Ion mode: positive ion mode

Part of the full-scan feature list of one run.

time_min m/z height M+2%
10.54 184.987 3.3e1 -
10.54 115.965 1.8e1 -
10.55 381.271 1.4e1 -
10.57 700.362 1.1e1 -
10.57 101.073 9.8e0 -
10.58 139.994 3.3e1 -
10.58 141.000 1.3e1 -
10.58 102.034 6.1e0 -
10.58 147.968 5.7e0 -
10.58 155.997 3.0e0 -
10.58 147.943 3.0e0 -
10.59 100.015 1.3e1 -
10.59 110.521 6.9e0 -
10.59 269.177 5.1e0 -
10.60 142.990 8.7e0 -
10.60 124.953 4.1e0 -
10.60 182.195 4.1e0 -
10.61 477.273 1.7e1 -
10.61 101.008 7.1e0 -
10.62 286.624 6.1e0 -
10.63 258.888 1.2e1 -
10.64 112.518 1.5e1 -
10.65 477.282 1.2e1 -
10.65 169.980 1.2e1 -
10.65 131.971 5.1e0 -
10.65 188.962 4.1e0 -
10.66 695.414 1.4e1 -
10.66 165.990 1.0e1 -
10.66 199.168 5.1e0 -
10.67 141.966 4.7e1 -
10.67 223.054 4.9e0 -
10.67 102.127 4.1e0 -
10.68 139.990 3.3e1 -
10.68 571.250 6.1e0 -
10.68 366.640 4.1e0 -
10.69 172.001 5.1e0 -
10.71 731.284 2.0e1 -
10.71 114.014 5.1e0 -
10.71 141.961 4.3e1 -
10.71 261.228 1.7e1 -
10.72 159.967 1.3e1 -
10.72 700.357 1.1e1 -
10.72 102.026 5.1e0 -
10.73 114.974 8.1e0 -
10.73 204.971 6.1e0 -
10.74 169.984 1.4e1 -
10.74 137.973 8.1e0 -
10.75 115.966 2.5e1 -
10.75 101.010 7.1e0 -
10.76 730.283 4.2e1 -
10.76 694.392 3.0e1 -
10.76 143.961 2.9e1 -
10.76 117.934 5.1e0 -
10.77 145.961 1.1e1 -
10.77 492.262 5.1e0 -
10.78 241.884 2.3e1 -
10.79 117.977 4.6e0 -
10.80 184.987 2.6e1 -
10.82 139.990 2.6e1 -
10.82 111.982 1.8e1 -
10.82 140.996 1.7e1 -
10.82 109.519 4.1e0 -
10.83 476.282 3.0e1 -
10.83 100.008 9.1e0 -
10.84 256.909 4.1e0 -
10.85 348.150 1.3e1 -
10.85 578.280 6.1e0 -
10.85 114.010 4.1e0 -
10.86 278.224 4.2e1 -
10.86 241.891 2.4e1 -
10.86 140.954 8.1e0 -
10.87 113.017 1.8e1 -
10.87 333.133 9.1e0 -
10.87 149.950 7.1e0 -
10.87 110.523 4.1e0 -
10.89 128.953 4.1e1 -
10.89 101.507 7.1e0 -
10.90 186.962 4.6e1 -
10.90 130.008 1.0e1 -
10.90 102.027 9.1e0 -
10.91 141.959 4.4e1 -
10.91 182.986 1.4e1 -
10.91 142.983 7.1e0 -
10.91 109.516 5.1e0 -
10.92 126.960 5.1e0 -
10.93 169.976 1.0e1 -
10.93 182.979 2.4e1 -
10.93 112.518 1.7e1 -
10.93 153.979 7.4e0 -
10.94 102.127 7.1e0 -
10.95 114.975 8.1e0 -
10.95 102.009 4.9e0 -
10.97 558.168 1.1e1 -
10.98 158.005 1.4e1 -
10.98 488.248 1.1e1 -
10.98 100.010 1.0e1 -
10.98 487.243 2.1e1 -
10.98 101.008 5.1e0 -
10.99 139.988 3.2e1 -
10.99 577.281 1.1e1 -
10.99 159.957 6.1e0 -
10.99 137.996 4.0e0 -
11.00 334.247 2.2e1 -
11.00 165.985 1.0e1 -
11.00 506.264 8.1e0 -
11.02 110.020 3.8e1 -
11.02 101.075 1.3e1 -
11.02 117.957 9.6e0 -
11.03 130.969 3.8e1 -
11.03 158.002 2.0e1 -
11.03 115.964 1.8e1 -
11.03 282.230 4.1e0 -
11.04 143.963 3.2e1 -
11.04 558.177 1.4e1 -
11.05 111.982 1.2e1 -
11.05 126.961 7.1e0 -
11.05 281.091 6.1e0 -
11.05 101.971 4.1e0 -
11.06 101.012 5.1e0 -
11.06 187.585 4.1e0 -
11.08 110.017 3.4e1 -
11.08 101.508 8.1e0 -
11.09 146.985 1.0e1 -
11.09 138.973 5.1e0 -
11.09 102.019 9.1e0 -
11.09 138.991 4.1e0 -
11.10 112.521 1.5e1 -
11.10 142.989 1.4e1 -
11.10 274.863 6.1e0 -
11.11 101.069 1.1e1 -
11.12 633.210 2.2e1 -
11.12 632.184 1.5e1 -
11.13 113.015 1.7e1 -
11.13 126.964 6.1e0 -
11.13 167.986 5.1e0 -
11.14 635.198 2.2e1 -
11.14 140.998 2.0e1 -
11.14 110.976 8.1e0 -
11.14 355.292 4.1e0 -
11.15 182.983 2.1e1 -
11.15 580.297 1.8e1 -
11.16 633.196 1.8e1 -
11.16 165.990 1.1e1 -
11.18 100.959 5.1e0 -
11.19 186.960 4.7e1 -
11.20 158.005 1.5e1 -
11.20 117.963 1.1e1 -
11.20 130.011 7.1e0 -
11.21 112.516 1.4e1 -
11.21 147.961 5.1e0 -
11.22 243.887 1.0e1 -
11.22 125.961 7.1e0 -
11.23 139.989 4.0e1 -
11.23 111.980 1.9e1 -
11.24 156.988 1.0e1 -
11.25 154.991 2.0e1 -
11.25 100.013 1.4e1 -
11.25 101.012 5.1e0 -
11.26 140.993 1.9e1 -
11.26 102.133 5.1e0 -
11.26 141.958 4.2e1 -
11.26 113.018 1.5e1 -
11.26 201.000 5.1e0 -
11.27 100.957 5.7e0 -
11.27 102.028 4.1e0 -
11.28 521.352 3.7e1 -
11.28 184.987 2.5e1 -
11.28 117.964 1.5e1 -
11.28 159.968 1.2e1 -
11.28 169.979 1.2e1 -
11.28 199.987 4.1e0 -
11.29 505.260 3.7e1 -
11.29 334.249 2.5e1 -
11.29 101.069 1.2e1 -
11.30 158.001 1.3e1 -
11.30 140.957 9.1e0 -
11.30 452.237 4.1e0 -
11.31 143.961 4.2e1 -
11.31 558.158 1.5e1 -
11.31 291.192 1.2e1 -
11.31 111.521 3.4e1 -
11.31 130.011 6.1e0 -
11.31 242.882 4.1e0 -
11.31 565.199 3.0e0 -
11.32 113.014 1.4e1 -
11.33 128.955 3.0e1 -
11.33 488.237 2.5e1 -
11.33 241.885 2.4e1 -
11.33 366.349 5.1e0 -
11.34 479.300 3.1e1 -
11.36 469.237 4.2e1 -
11.36 114.016 5.1e0 -
11.37 558.170 1.2e1 -
11.37 142.992 9.8e0 -
11.37 153.959 4.1e0 -
11.37 138.982 1.2e1 -
11.37 639.173 4.1e0 -
11.38 452.248 1.1e1 -
11.39 100.961 8.1e0 -
11.39 102.083 3.6e0 -
11.40 111.973 1.8e1 -
11.40 156.962 5.9e0 -
11.41 139.993 3.2e1 -
11.41 358.820 5.1e0 -
11.42 530.251 6.1e0 -
11.42 102.039 6.4e0 -
11.42 113.516 4.1e0 -
11.43 561.259 1.2e1 -
11.43 596.320 1.0e1 -
11.43 523.282 9.1e0 -
11.43 117.960 8.1e0 -
11.43 138.986 6.4e0 -
11.43 109.023 4.1e0 -
11.44 163.987 7.1e0 -
11.45 125.965 6.1e0 -
11.46 184.981 3.7e1 -
11.46 112.958 8.3e0 -
11.46 100.963 5.1e0 -
11.47 258.887 9.1e0 -
11.47 159.969 9.1e0 -
11.48 186.966 4.3e1 -
11.48 533.343 5.1e0 -
11.48 144.984 1.0e1 -
11.48 634.182 4.1e0 -
11.49 111.988 1.5e1 -
11.51 158.003 1.3e1 -
11.51 114.973 6.1e0 -
11.52 522.292 3.2e1 -
11.52 102.133 8.1e0 -
11.52 178.996 5.1e0 -
11.52 124.957 5.1e0 -
11.53 353.270 3.9e1 -
11.53 471.251 6.1e0 -
11.53 113.963 4.4e1 -
11.53 184.986 3.4e1 -
11.53 169.979 1.7e1 -
11.53 560.198 6.1e0 -
11.53 286.899 4.1e0 -
11.54 101.510 8.1e0 -
11.54 111.116 3.0e0 -
11.55 143.960 2.8e1 -
11.55 156.993 7.3e0 -
11.55 100.955 3.4e0 -
11.56 115.966 2.5e1 -
11.56 199.987 5.1e0 -
11.57 110.519 5.1e0 -
11.58 147.972 6.2e0 -
11.58 102.126 5.1e0 -
11.59 186.959 4.7e1 -
11.59 184.990 3.7e1 -
11.59 101.008 9.0e0 -
11.59 144.981 7.1e0 -
11.59 581.304 5.1e0 -
11.59 333.240 2.6e1 -
11.59 158.007 1.3e1 -
11.59 142.987 1.2e1 -
11.59 137.968 1.1e1 -
11.59 117.931 4.1e0 -
11.60 112.519 2.1e1 -
11.60 159.968 1.0e1 -
11.60 111.698 6.1e0 -
11.61 100.511 3.2e1 -
11.61 469.238 2.5e1 -
11.61 336.270 1.1e1 -
11.61 211.033 4.1e0 -
11.62 333.249 3.2e1 -
11.62 117.962 1.4e1 -
11.62 125.987 5.2e0 -
11.62 313.902 5.1e0 -
11.63 507.284 1.7e1 -
11.63 558.174 8.1e0 -
11.63 155.990 3.0e0 -
11.64 137.973 9.1e0 -
11.64 124.962 6.1e0 -
11.65 169.980 1.0e1 -
11.67 129.951 4.1e0 -
11.67 243.222 4.1e0 -
11.68 507.273 1.9e1 -
11.68 112.961 1.1e1 -
11.68 144.991 1.0e1 -
11.69 111.984 2.2e1 -
11.70 521.342 4.3e1 -
11.70 159.973 9.1e0 -
11.70 158.006 1.3e1 -
11.71 100.013 1.3e1 -
11.72 139.989 4.1e1 -
11.72 113.018 1.9e1 -
11.72 165.986 1.6e1 -
11.72 487.237 4.1e0 -
11.73 489.260 1.9e1 -
11.73 101.509 9.1e0 -
11.73 102.085 4.1e0 -
11.74 125.970 1.1e1 -
11.74 110.519 8.1e0 -
11.75 111.521 3.2e1 -
11.75 101.961 5.1e0 -
11.75 108.021 5.1e0 -
11.75 199.991 5.1e0 -
11.76 112.516 1.6e1 -
11.76 159.966 9.1e0 -
11.76 101.015 6.9e0 -
11.76 213.885 6.1e0 -
11.78 353.267 2.0e1 -
11.80 110.019 4.1e1 -
11.80 128.951 2.9e1 -
11.80 143.963 2.7e1 -
11.80 223.991 1.2e1 -
11.80 101.505 1.0e1 -
11.80 138.963 5.6e0 -
11.80 520.361 4.1e0 -
11.80 100.957 4.1e0 -
11.81 109.522 6.1e0 -
11.81 101.969 4.1e0 -
11.82 101.066 1.0e1 -
11.82 116.983 5.0e0 -
11.83 335.261 2.0e1 -
11.83 113.017 1.9e1 -
11.83 242.906 5.1e0 -
11.85 130.964 2.4e1 -
11.85 313.903 1.0e1 -
11.86 184.987 4.6e1 -
11.86 165.990 1.5e1 -
11.86 533.355 1.0e1 -
11.87 110.021 3.7e1 -
11.87 128.950 2.2e1 -
11.87 242.888 8.7e0 -
11.87 284.913 8.1e0 -
11.88 484.384 4.7e1 -
11.88 489.272 1.7e1 -
11.88 111.983 1.3e1 -
11.88 114.973 5.4e0 -
11.89 100.011 1.2e1 -
11.89 542.437 1.0e1 -
11.89 411.341 7.1e0 -
11.89 146.982 4.1e0 -
11.90 213.885 4.1e0 -
11.91 528.409 2.1e1 -
11.91 484.380 3.9e1 -
11.91 410.344 2.8e1 -
11.91 145.961 1.8e1 -
11.92 143.961 3.9e1 -
11.92 291.259 2.3e1 -
11.92 113.017 2.2e1 -
11.92 371.275 1.9e1 -
11.92 101.070 1.1e1 -
11.92 425.358 1.0e1 -
11.92 179.986 5.1e0 -
11.93 139.991 4.6e1 -
11.93 396.333 4.1e1 -
11.93 138.967 7.1e0 -
11.93 511.381 6.1e0 -
11.93 112.351 3.0e0 -
11.94 110.517 5.1e0 -
11.95 379.310 4.2e1 -
11.95 424.360 2.7e1 -
11.95 115.962 2.4e1 -
11.95 100.956 8.1e0 -
11.96 139.986 4.1e1 -
11.96 445.322 3.6e1 -
11.96 410.352 3.4e1 -
11.96 528.403 2.2e1 -
11.96 100.085 3.0e0 -
11.97 454.367 2.8e1 -
11.97 241.889 2.0e1 -
11.97 468.389 1.8e1 -
11.97 165.990 1.5e1 -
11.97 186.965 4.7e1 -
11.97 379.304 4.6e1 -
11.97 158.003 1.1e1 -
11.97 137.965 9.5e0 -
11.97 171.993 5.1e0 -
11.98 352.308 1.2e1 -
11.98 354.926 5.1e0 -
11.99 366.331 4.3e1 -
12.00 110.524 6.1e0 -
12.01 111.982 1.6e1 -
12.01 579.286 1.5e1 -
12.01 101.508 1.1e1 -
12.01 112.959 1.1e1 -
12.01 171.985 4.1e0 -
12.02 223.988 1.5e1 -
12.03 182.973 3.1e1 -
12.03 416.315 1.1e1 -
12.03 305.262 7.1e0 -
12.04 184.989 4.1e1 -
12.05 112.517 2.6e1 -
12.05 454.286 1.2e1 -
12.05 101.071 9.1e0 -
12.05 101.009 8.0e0 -
12.05 147.968 5.1e0 -
12.06 277.181 4.7e1 -
12.06 186.970 4.3e1 -
12.06 138.972 8.1e0 -
12.06 182.189 5.1e0 -
12.06 117.951 5.1e0 -
12.06 271.891 3.0e0 -
12.07 139.990 4.7e1 -
12.07 130.964 1.7e1 -
12.07 112.117 3.0e0 -
12.09 397.331 1.0e1 -
